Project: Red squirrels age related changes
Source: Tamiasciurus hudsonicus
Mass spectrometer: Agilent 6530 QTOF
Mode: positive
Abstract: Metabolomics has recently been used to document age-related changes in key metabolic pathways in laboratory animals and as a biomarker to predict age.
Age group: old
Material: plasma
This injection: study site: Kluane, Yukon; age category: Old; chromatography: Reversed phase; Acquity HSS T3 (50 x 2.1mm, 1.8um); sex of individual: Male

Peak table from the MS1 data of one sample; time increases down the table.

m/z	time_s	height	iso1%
163.148	1369	4.3e3	-
409.304	1369	2.9e3	-
488.313	1370	1.9e4	-
489.324	1370	5.1e3	-
694.464	1370	3.8e3	-
652.424	1370	2.9e3	-
145.955	1370	1.6e4	-
140.995	1370	1.1e4	-
453.336	1370	7.0e3	-
252.642	1370	4.7e3	-
142.990	1370	4.4e3	-
116.986	1370	3.8e3	-
871.762	1370	3.3e3	-
143.031	1370	2.9e3	-
99.969	1371	1.3e4	-
288.671	1371	1.0e4	35
141.960	1371	8.5e3	-
674.433	1371	7.3e3	54
101.965	1371	5.1e3	-
182.967	1371	4.2e3	-
451.333	1371	3.5e3	-
167.010	1371	3.2e3	-
133.930	1371	2.9e3	-
377.302	1371	8.4e3	-
576.402	1371	6.0e3	-
405.302	1371	4.7e3	-
385.244	1371	3.6e3	-
423.346	1372	5.7e3	-
385.236	1372	3.7e3	-
365.273	1372	3.4e3	-
696.425	1372	1.5e4	-
752.452	1372	9.7e3	-
464.356	1372	9.2e3	-
662.441	1372	7.9e3	57
341.203	1372	7.6e3	-
598.388	1372	7.0e3	-
399.219	1372	5.7e3	-
485.322	1372	4.6e3	-
608.431	1372	4.0e3	61
481.353	1372	3.3e3	-
530.360	1373	1.9e4	38
551.434	1373	1.8e4	-
518.326	1373	1.8e4	-
854.553	1373	1.5e4	-
379.281	1373	1.5e4	-
544.343	1373	1.4e4	-
722.444	1373	1.3e4	-
356.190	1373	1.0e4	28
393.221	1373	9.4e3	30
363.187	1373	9.4e3	-
301.213	1373	8.8e3	-
352.207	1373	8.5e3	-
822.579	1373	8.4e3	56
754.466	1373	7.5e3	-
826.526	1373	6.9e3	-
416.225	1373	6.2e3	-
834.545	1373	6.1e3	-
868.547	1373	6.0e3	-
626.452	1373	5.7e3	-
425.229	1373	5.3e3	-
912.563	1373	5.2e3	-
697.440	1373	5.2e3	-
758.485	1373	5.1e3	-
355.204	1373	4.6e3	-
804.549	1373	4.6e3	-
770.469	1373	4.3e3	-
925.717	1373	4.3e3	-
760.485	1373	4.2e3	-
677.450	1373	4.1e3	-
635.458	1373	4.1e3	-
854.711	1373	4.0e3	-
573.409	1373	4.0e3	-
406.180	1373	3.7e3	-
365.181	1373	3.7e3	-
816.546	1373	3.7e3	-
748.463	1373	3.6e3	-
630.414	1373	3.6e3	-
864.553	1373	3.5e3	-
744.490	1373	3.4e3	-
818.552	1373	3.3e3	70
914.569	1373	3.2e3	-
611.431	1373	3.0e3	-
928.563	1373	3.0e3	-
935.710	1373	3.0e3	-
489.349	1373	2.8e3	-
523.362	1373	1.7e4	-
307.265	1373	1.7e4	24
755.458	1373	1.3e4	60
730.468	1373	1.3e4	53
690.456	1373	1.3e4	49
471.342	1373	1.1e4	30
306.278	1373	1.1e4	-
345.212	1373	9.5e3	24
714.447	1373	9.3e3	-
398.219	1373	8.3e3	-
601.456	1373	6.6e3	-
898.574	1373	6.4e3	-
467.208	1373	6.3e3	-
788.523	1373	6.1e3	49
339.290	1373	5.5e3	-
